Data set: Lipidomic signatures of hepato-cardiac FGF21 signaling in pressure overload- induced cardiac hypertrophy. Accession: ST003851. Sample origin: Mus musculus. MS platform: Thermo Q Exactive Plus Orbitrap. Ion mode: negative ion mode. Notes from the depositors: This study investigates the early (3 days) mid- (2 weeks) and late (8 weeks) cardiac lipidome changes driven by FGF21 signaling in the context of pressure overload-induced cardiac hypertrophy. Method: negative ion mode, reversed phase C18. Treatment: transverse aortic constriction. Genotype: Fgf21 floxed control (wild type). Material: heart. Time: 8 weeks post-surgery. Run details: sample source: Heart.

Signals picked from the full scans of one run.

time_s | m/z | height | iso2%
884 | 247.8987 | 8.9e4 | -
884 | 189.8605 | 8.5e4 | -
884 | 234.8196 | 7.8e4 | -
884 | 237.8674 | 7.5e4 | -
884 | 233.8694 | 7.3e4 | -
884 | 155.8644 | 7.2e4 | -
884 | 190.0864 | 6.8e4 | -
884 | 236.8685 | 6.6e4 | -
884 | 483.0089 | 6.5e4 | -
884 | 573.0376 | 6.1e4 | -
884 | 275.1405 | 5.8e4 | -
886 | 731.6231 | 6.2e4 | -
886 | 220.1086 | 6.0e4 | -
886 | 1469.9504 | 1.3e5 | -
887 | 230.9880 | 6.8e4 | -
887 | 661.0323 | 6.0e4 | -
887 | 477.0184 | 5.9e4 | -
888 | 708.6521 | 2.9e5 | -
889 | 725.6424 | 2.0e5 | -
889 | 433.0488 | 6.3e4 | -
890 | 315.0078 | 7.9e4 | -
890 | 505.0119 | 6.7e4 | -
890 | 631.0418 | 6.5e4 | -
890 | 844.5964 | 5.9e4 | -
890 | 747.4803 | 2.2e5 | -
890 | 746.6141 | 1.3e5 | -
890 | 1032.8022 | 1.0e5 | -
890 | 559.0413 | 6.8e4 | -
890 | 255.0260 | 6.7e4 | -
890 | 623.0541 | 6.4e4 | -
890 | 615.0464 | 6.3e4 | -
891 | 317.0071 | 6.2e4 | -
891 | 517.0311 | 6.0e4 | -
893 | 235.9305 | 6.2e4 | -
893 | 158.8919 | 2.7e5 | -
893 | 303.0074 | 6.1e4 | -
893 | 258.9009 | 5.9e4 | -
894 | 209.8799 | 8.8e4 | -
894 | 335.8567 | 6.9e4 | -
895 | 244.8970 | 2.0e5 | -
